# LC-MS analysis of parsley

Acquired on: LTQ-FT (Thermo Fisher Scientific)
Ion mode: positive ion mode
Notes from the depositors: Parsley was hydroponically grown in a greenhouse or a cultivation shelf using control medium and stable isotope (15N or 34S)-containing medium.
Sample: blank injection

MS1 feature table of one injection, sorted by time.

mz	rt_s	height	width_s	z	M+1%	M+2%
614.3536	3956	9.7e3	13	-	-	-
552.9196	3956	8.0e3	17	-	-	-
614.3423	3961	9.9e3	11	-	-	-
691.1359	3961	8.8e3	46	-	-	-
502.6471	3961	5.6e3	11	-	-	-
614.3070	3963	1.2e4	13	-	-	-
552.8782	3963	1.1e4	11	-	-	-
394.9229	3969	4.7e3	18	-	-	-
614.3206	3972	1.2e4	37	-	-	-
502.6246	3972	6.7e3	20	-	-	-
789.8341	3972	5.8e3	33	-	-	-
327.2712	3972	5.3e3	20	-	-	-
1105.7380	3972	4.7e3	16	-	-	-
355.2298	3972	4.2e3	22	-	-	-
552.8859	3974	1.1e4	16	-	-	-
502.6287	3974	7.0e3	18	-	-	-
1382.1595	3974	5.7e3	11	-	-	-
198.1849	3974	4.8e3	51	-	-	-
341.2504	3978	7.5e3	22	-	-	-
614.3294	3983	8.5e3	15	-	-	-
552.9120	3983	5.2e3	11	-	-	-
789.8434	3983	4.8e3	11	-	-	-
691.1123	3985	9.6e3	38	-	-	-
552.8961	3985	9.4e3	15	-	-	-
502.6320	3985	6.5e3	20	-	-	-
1105.7565	3985	4.6e3	29	-	-	-
552.8903	3987	9.3e3	33	-	-	-
1382.1769	3987	5.4e3	18	-	-	-
327.2711	3989	5.5e3	15	-	-	-
394.9262	3994	4.0e3	27	-	-	-
502.6160	4003	7.1e3	24	-	-	-
1105.7270	4003	4.8e3	44	-	-	-
394.9166	4003	4.7e3	20	-	-	-
614.3100	4005	1.2e4	29	-	-	-
614.3003	4007	1.1e4	27	-	-	-
691.0951	4007	1.0e4	29	-	-	-
552.8733	4007	1.0e4	33	-	-	-
327.2711	4007	6.4e3	27	1	23	-
614.3224	4012	1.1e4	13	-	-	-
691.0834	4014	9.8e3	33	-	-	-
789.8053	4014	6.6e3	29	-	-	-
614.2859	4016	1.1e4	11	-	-	-
552.8588	4016	9.5e3	9	-	-	-
691.0693	4016	9.1e3	15	-	-	-
341.2504	4016	7.5e3	38	-	-	-
502.5984	4016	6.4e3	13	-	-	-
502.6086	4016	6.3e3	27	-	-	-
343.2661	4018	6.7e3	51	-	-	-
394.9147	4020	4.8e3	13	-	-	-
460.7289	4020	4.1e3	22	-	-	-
614.3083	4023	1.3e4	11	-	-	-
789.8189	4023	6.3e3	40	-	-	-
357.2454	4025	4.5e3	31	-	-	-
327.2712	4027	5.9e3	18	1	28	-
1348.9177	4027	4.1e3	24	-	-	-
691.1145	4029	7.3e3	13	-	-	-
552.9028	4029	5.4e3	13	-	-	-
394.9228	4029	5.1e3	24	-	-	-
391.2839	4029	4.5e3	33	-	-	-
198.1852	4029	4.4e3	51	-	-	-
502.6310	4031	6.9e3	13	-	-	-
691.1058	4034	1.1e4	18	-	-	-
614.3252	4034	1.1e4	20	-	-	-
552.8940	4034	8.8e3	16	-	-	-
341.2505	4036	8.5e3	16	1	23	-
614.3162	4040	1.3e4	31	-	-	-
552.8879	4040	1.2e4	31	-	-	-
502.6253	4040	8.1e3	29	-	-	-
789.8223	4040	6.7e3	15	-	-	-
460.7381	4040	4.4e3	22	-	-	-
921.4525	4040	4.2e3	11	-	-	-
552.8967	4047	9.8e3	9	-	-	-
691.1154	4047	9.8e3	9	-	-	-
327.2712	4047	6.2e3	20	-	-	-
343.2661	4051	7.3e3	20	-	-	-
614.3019	4054	1.2e4	16	-	-	-
552.8731	4054	1.1e4	9	-	-	-
691.0850	4054	1.0e4	20	-	-	-
502.6132	4054	7.4e3	18	-	-	-
394.9139	4054	4.4e3	24	-	-	-
921.4364	4054	4.2e3	24	-	-	-
368.5869	4054	4.0e3	27	-	-	-
381.2427	4056	4.2e3	60	-	-	-
691.0695	4058	8.8e3	9	-	-	-
502.6023	4058	5.5e3	11	-	-	-
552.8502	4058	4.1e3	22	-	-	-
198.1850	4060	4.1e3	24	-	-	-
614.3143	4062	1.3e4	9	-	-	-
324.2069	4062	1.1e4	46	1	17	-
502.6242	4062	7.3e3	11	-	-	-
921.4555	4062	4.1e3	44	-	-	-
691.0998	4065	1.0e4	20	-	-	-
789.8266	4065	6.0e3	9	-	-	-
1348.9186	4065	4.3e3	31	-	-	-
614.3337	4067	1.0e4	15	-	-	-
482.4201	4069	1.3e4	22	1	31	-
355.2298	4069	4.5e3	53	-	-	-
359.2608	4069	4.0e3	33	-	-	-
691.1112	4076	1.1e4	22	-	-	-
502.6309	4076	8.4e3	20	-	-	-
552.8637	4080	1.1e4	29	-	-	-
789.7948	4080	4.9e3	16	-	-	-
394.9283	4082	5.1e3	22	-	-	-
552.8772	4085	1.0e4	27	-	-	-
343.2661	4085	8.1e3	47	-	-	-
394.9174	4087	4.8e3	13	-	-	-
391.2839	4087	4.6e3	49	-	-	-
614.3074	4091	1.3e4	22	-	-	-
1105.7351	4091	5.1e3	22	-	-	-
425.2961	4091	4.7e3	7	-	-	-
368.5931	4091	4.0e3	27	-	-	-
324.2068	4094	1.2e4	49	-	-	-
789.8174	4094	6.2e3	22	-	-	-
355.2298	4094	4.4e3	22	-	-	-
614.2904	4096	1.2e4	20	-	-	-
502.6013	4096	7.6e3	13	-	-	-
394.9048	4096	4.5e3	18	-	-	-
691.0983	4098	1.1e4	29	-	-	-
1348.9181	4098	4.3e3	29	-	-	-
502.6264	4100	7.8e3	18	-	-	-
614.3399	4102	6.2e3	20	-	-	-
552.9065	4102	5.4e3	9	-	-	-
691.1315	4102	4.3e3	15	-	-	-
789.8330	4105	6.1e3	35	-	-	-
359.2609	4105	4.1e3	47	-	-	-
512.2722	4105	3.9e3	64	-	-	-
691.1087	4107	1.1e4	33	-	-	-
394.9259	4107	5.2e3	24	-	-	-
1105.7630	4107	4.8e3	22	-	-	-
368.5980	4107	4.3e3	20	-	-	-
425.3045	4107	4.0e3	22	-	-	-
921.4735	4109	4.2e3	22	-	-	-
614.3256	4111	1.2e4	16	-	-	-
552.8955	4111	1.1e4	16	-	-	-
502.6333	4111	7.9e3	16	-	-	-
327.2712	4111	7.4e3	31	1	24	-
789.8452	4111	6.4e3	18	-	-	-
425.3093	4111	3.9e3	18	-	-	-
460.7467	4113	4.6e3	20	-	-	-
381.2429	4116	4.5e3	64	-	-	-
552.8781	4118	1.0e4	9	-	-	-
691.0964	4118	9.0e3	11	-	-	-
789.8172	4118	5.4e3	13	-	-	-
1105.7252	4118	4.9e3	13	-	-	-
614.2946	4122	1.0e4	11	-	-	-
614.2804	4125	4.9e3	11	-	-	-
614.3031	4127	1.2e4	18	-	-	-
691.0864	4127	1.1e4	33	-	-	-
1105.7130	4127	5.3e3	20	-	-	-
394.9130	4127	5.0e3	42	-	-	-
425.2892	4127	4.5e3	55	-	-	-
343.2661	4129	6.8e3	24	1	23	-
1382.1307	4129	5.3e3	26	-	-	-
921.4397	4129	4.2e3	29	-	-	-
552.8868	4131	1.1e4	13	-	-	-
502.6241	4131	7.2e3	9	-	-	-
327.2712	4131	7.1e3	24	-	-	-
198.1851	4131	4.7e3	95	-	-	-
502.6029	4135	7.6e3	18	-	-	-
394.9044	4135	4.7e3	24	-	-	-
425.2834	4135	3.9e3	13	-	-	-
552.8717	4138	1.2e4	22	-	-	-
614.2891	4140	1.1e4	15	-	-	-
552.8615	4140	9.9e3	15	-	-	-
691.0729	4140	9.6e3	11	-	-	-
460.7307	4142	4.5e3	15	-	-	-
1343.8792	4142	4.3e3	31	-	-	-
552.8856	4144	6.6e3	18	-	-	-
1348.9186	4146	4.4e3	33	-	-	-
614.3196	4149	1.0e4	18	-	-	-
691.1106	4149	9.4e3	11	-	-	-
502.6293	4149	6.1e3	20	-	-	-
1105.7576	4149	5.1e3	24	-	-	-
324.2068	4151	1.1e4	35	-	-	-
614.3110	4153	1.3e4	38	-	-	-
327.2711	4153	8.4e3	15	-	-	-
1382.1448	4153	5.1e3	33	-	-	-
394.9177	4153	4.5e3	38	-	-	-
368.5914	4153	3.9e3	35	-	-	-
552.8798	4155	1.2e4	20	-	-	-
691.0972	4155	1.1e4	24	-	-	-
502.6201	4155	8.4e3	18	-	-	-
789.8229	4155	6.2e3	38	-	-	-
1105.7294	4155	4.9e3	33	-	-	-
460.7375	4155	4.6e3	55	-	-	-
921.4516	4155	4.3e3	31	-	-	-
359.2609	4155	4.3e3	37	-	-	-
614.3353	4160	1.3e4	9	-	-	-
552.9038	4160	1.1e4	7	-	-	-
552.8946	4164	1.2e4	24	-	-	-
691.1163	4164	1.1e4	11	-	-	-
425.3057	4164	4.3e3	38	-	-	-
327.2712	4169	8.5e3	22	1	27	-
198.1851	4169	5.5e3	55	-	-	-
614.2979	4171	1.4e4	16	-	-	-
552.8675	4171	1.2e4	11	-	-	-
691.0788	4171	1.2e4	11	-	-	-
502.6086	4171	8.2e3	9	-	-	-
343.2661	4171	7.8e3	81	-	-	-
324.2068	4173	1.2e4	13	1	19	-
355.2294	4175	4.4e3	18	-	-	-
394.9286	4177	5.1e3	11	-	-	-
368.5967	4177	4.6e3	24	-	-	-
460.7454	4177	4.6e3	13	-	-	-
614.3268	4180	1.3e4	18	-	-	-
691.1186	4180	1.1e4	11	-	-	-
502.6340	4180	8.2e3	18	-	-	-
512.2724	4180	4.4e3	58	-	-	-
921.4791	4180	4.2e3	27	-	-	-
481.1345	4182	5.1e3	315	-	-	-
552.8843	4186	1.2e4	16	-	-	-
502.6231	4186	7.4e3	24	-	-	-
552.8779	4189	8.9e3	13	-	-	-
691.0902	4189	8.0e3	18	-	-	-
789.8182	4189	6.8e3	9	-	-	-
502.6175	4189	5.8e3	16	-	-	-
394.9185	4189	5.6e3	13	-	-	-
368.5905	4189	4.5e3	20	-	-	-
327.2711	4191	7.8e3	31	1	23	-
614.2886	4191	5.0e3	11	-	-	-
552.8628	4191	5.0e3	16	-	-	-
324.2068	4193	1.2e4	44	-	-	-
614.3340	4198	1.2e4	33	-	-	-
921.4863	4198	4.4e3	22	-	-	-
552.9002	4200	1.1e4	24	-	-	-
691.1207	4200	1.1e4	15	-	-	-
502.6375	4200	7.4e3	48	-	-	-
789.8488	4200	6.6e3	15	-	-	-
841.1268	4200	5.7e3	678	-	-	-
1348.9190	4202	4.2e3	35	-	-	-
614.3256	4204	1.4e4	28	-	-	-
425.3072	4204	4.2e3	13	-	-	-
327.2712	4206	9.1e3	28	-	-	-
614.3187	4208	1.3e4	11	-	-	-
552.8908	4208	1.2e4	22	-	-	-
691.1079	4208	1.1e4	20	-	-	-
789.8326	4208	6.3e3	22	-	-	-
921.4683	4208	4.8e3	22	-	-	-
264.0901	4208	4.0e3	26	-	-	-
357.2452	4208	3.9e3	30	-	-	-
502.6295	4210	8.1e3	33	-	-	-
228.1957	4217	6.6e3	20	-	-	-
614.3512	4219	1.2e4	15	-	-	-
552.9170	4219	9.4e3	15	-	-	-
502.6573	4219	6.9e3	11	-	-	-
789.8740	4219	5.8e3	13	-	-	-
391.2840	4219	3.9e3	31	-	-	-
355.2296	4219	3.9e3	15	-	-	-
228.1947	4221	4.0e3	28	-	-	-
614.3390	4224	1.3e4	26	-	-	-
552.9043	4224	1.1e4	22	-	-	-
502.6447	4224	7.7e3	22	-	-	-
368.6086	4224	4.1e3	17	-	-	-
614.3095	4226	1.2e4	11	-	-	-
425.2939	4226	4.1e3	22	-	-	-
691.1316	4228	9.0e3	39	-	-	-
789.8595	4228	6.3e3	33	-	-	-
359.2608	4228	4.7e3	55	1	30	-
341.2505	4230	1.2e4	143	-	-	-
502.6400	4230	5.1e3	11	-	-	-
327.2712	4232	1.1e4	33	-	-	-
614.3107	4239	1.4e4	18	-	-	-
552.8814	4239	1.1e4	18	-	-	-
691.0962	4239	1.1e4	26	-	-	-
502.6206	4239	8.2e3	22	-	-	-
789.8237	4239	6.8e3	20	-	-	-
394.9184	4239	5.4e3	11	-	-	-
368.5912	4239	4.4e3	29	-	-	-
691.1092	4241	1.1e4	22	-	-	-
1105.7363	4243	6.0e3	22	-	-	-
1348.9196	4245	4.0e3	40	-	-	-
381.2428	4248	5.8e3	99	-	-	-
614.3486	4250	1.2e4	9	-	-	-
343.2661	4252	8.6e3	51	-	-	-
502.6327	4254	7.7e3	35	-	-	-
789.8431	4254	6.6e3	24	-	-	-
394.9275	4254	5.2e3	29	-	-	-
921.4679	4254	4.7e3	18	-	-	-
691.1165	4256	1.1e4	33	-	-	-
921.4812	4256	4.6e3	29	-	-	-
517.9665	4259	3.9e3	672	-	-	-
614.3083	4263	1.2e4	11	-	-	-
341.2504	4263	1.2e4	29	-	-	-
327.2711	4268	9.3e3	28	-	-	-
368.6011	4268	4.1e3	61	-	-	-
512.2724	4270	5.2e3	119	-	-	-
614.3489	4272	1.1e4	13	-	-	-
359.2608	4274	4.2e3	31	-	-	-
381.2428	4278	5.5e3	35	-	-	-
341.2504	4281	1.2e4	39	1	28	-
324.2069	4281	1.1e4	57	1	23	-
614.3644	4281	1.1e4	13	-	-	-
691.1530	4281	9.3e3	13	-	-	-
614.3717	4281	6.3e3	17	-	-	-
502.6459	4283	6.9e3	31	-	-	-
552.9093	4285	1.1e4	31	-	-	-
921.4982	4285	4.5e3	55	-	-	-
391.2840	4287	4.4e3	82	-	-	-
1105.7879	4289	5.2e3	46	-	-	-
614.3311	4292	1.3e4	11	-	-	-
691.1152	4292	1.0e4	13	-	-	-
921.4761	4292	4.5e3	11	-	-	-
327.2712	4296	1.1e4	33	1	22	-
249.2056	4296	5.6e3	15	-	-	-
552.9134	4298	1.1e4	20	-	-	-
343.2660	4298	8.3e3	15	1	29	-
324.2068	4300	1.2e4	46	1	24	-
368.6019	4300	4.2e3	18	-	-	-
198.1851	4303	5.4e3	75	-	-	-
394.9308	4303	4.4e3	20	-	-	-
249.2059	4305	6.5e3	33	-	-	-
271.1877	4305	4.7e3	29	-	-	-
502.6443	4307	9.1e3	20	-	-	-
381.2429	4307	5.6e3	36	-	-	-
520.4636	4307	4.9e3	672	-	-	-
355.2297	4307	4.1e3	63	-	-	-
552.9058	4309	1.4e4	17	-	-	-
343.2660	4309	8.2e3	13	-	-	-
460.7596	4309	5.7e3	72	-	-	-
552.8844	4311	4.2e3	33	-	-	-
502.6574	4313	5.7e3	11	-	-	-
258.2791	4313	4.7e3	18	-	-	-
502.6374	4318	9.1e3	33	-	-	-
552.8998	4321	1.3e4	16	-	-	-
267.1221	4321	5.9e3	16	-	-	-
394.9327	4321	5.2e3	41	-	-	-
614.3416	4323	1.4e4	38	-	-	-
343.2660	4323	8.8e3	60	-	-	-
789.8615	4323	7.5e3	18	-	-	-
387.1738	4323	6.5e3	9	-	-	-
394.9378	4323	5.5e3	47	-	-	-
425.3175	4325	4.0e3	41	-	-	-
404.2001	4329	6.2e3	13	-	-	-
502.6308	4331	1.0e4	29	-	-	-
394.9274	4331	5.8e3	39	-	-	-
368.6016	4331	5.3e3	43	-	-	-
552.8776	4331	4.9e3	9	-	-	-
691.1181	4334	1.4e4	30	-	-	-
267.1225	4334	1.1e4	15	-	-	-
368.6056	4334	4.4e3	34	-	-	-
552.9037	4336	1.5e4	15	-	-	-
502.6415	4336	9.9e3	16	-	-	-
1382.1945	4336	8.2e3	46	-	-	-
789.8476	4336	7.8e3	45	-	-	-
1105.7700	4336	6.8e3	52	-	-	-
921.4862	4336	5.6e3	44	-	-	-
368.6100	4336	5.5e3	26	-	-	-
460.7527	4338	5.1e3	32	-	-	-
409.1555	4338	4.8e3	31	-	-	-
385.1643	4340	6.1e3	33	-	-	-
285.1330	4341	6.1e3	10	-	-	-
404.2001	4343	1.1e4	14	-	-	-
1105.7358	4343	8.3e3	20	-	-	-
425.2996	4343	6.5e3	18	-	-	-
460.7461	4343	6.0e3	18	-	-	-
425.3049	4343	5.6e3	16	-	-	-
790.3244	4343	4.9e3	26	1	51	-
387.1670	4343	4.6e3	22	-	-	-
489.2272	4345	7.1e3	18	-	-	-
368.5955	4345	5.4e3	16	-	-	-
385.3787	4345	5.0e3	12	-	-	-
419.2254	4345	4.9e3	24	-	-	-
795.3029	4345	4.0e3	26	-	-	-
324.2068	4347	1.1e4	36	-	-	-
486.0970	4347	5.2e3	24	-	-	-
471.1322	4347	4.3e3	27	-	-	-
767.4158	4347	3.9e3	31	-	-	-
357.2452	4347	3.9e3	56	-	-	-
502.6248	4350	1.3e4	16	-	-	-
249.2046	4350	1.1e4	16	-	-	-
1382.1483	4350	7.9e3	20	-	-	-
433.2412	4350	6.5e3	35	-	-	-
266.2325	4350	6.1e3	18	-	-	-
863.2484	4350	4.7e3	16	-	-	-
771.3372	4350	4.0e3	30	-	-	-
394.9221	4352	8.0e3	20	-	-	-
460.7392	4352	6.2e3	28	-	-	-
406.2135	4352	5.8e3	27	-	-	-
652.4052	4352	5.4e3	20	-	-	-
409.1556	4352	3.9e3	14	-	-	-
426.1393	4354	7.9e3	10	-	-	-
1348.9184	4354	6.1e3	28	-	-	-
552.8987	4358	1.0e4	20	-	-	-
327.2712	4360	1.3e4	41	-	-	-
512.2726	4360	5.8e3	28	-	-	-
394.9128	4364	8.3e3	6	-	-	-
253.0936	4383	1.5e4	25	-	-	-
253.0924	4387	1.4e4	29	-	-	-
253.0686	4387	9.7e3	17	-	-	-
460.7618	4407	1.3e4	18	-	-	-
368.6111	4407	1.2e4	14	-	-	-
460.7537	4409	1.6e4	14	-	-	-
327.2708	4411	1.0e4	10	-	-	-
324.2065	4411	7.7e3	16	-	-	-
327.6207	4411	5.5e3	12	-	-	-
249.2059	4416	4.7e3	26	-	-	-
789.8358	4420	1.0e4	12	-	-	-
324.2066	4420	9.6e3	22	-	-	-
691.1407	4422	1.1e4	16	-	-	-
505.1644	4422	1.0e4	12	-	-	-
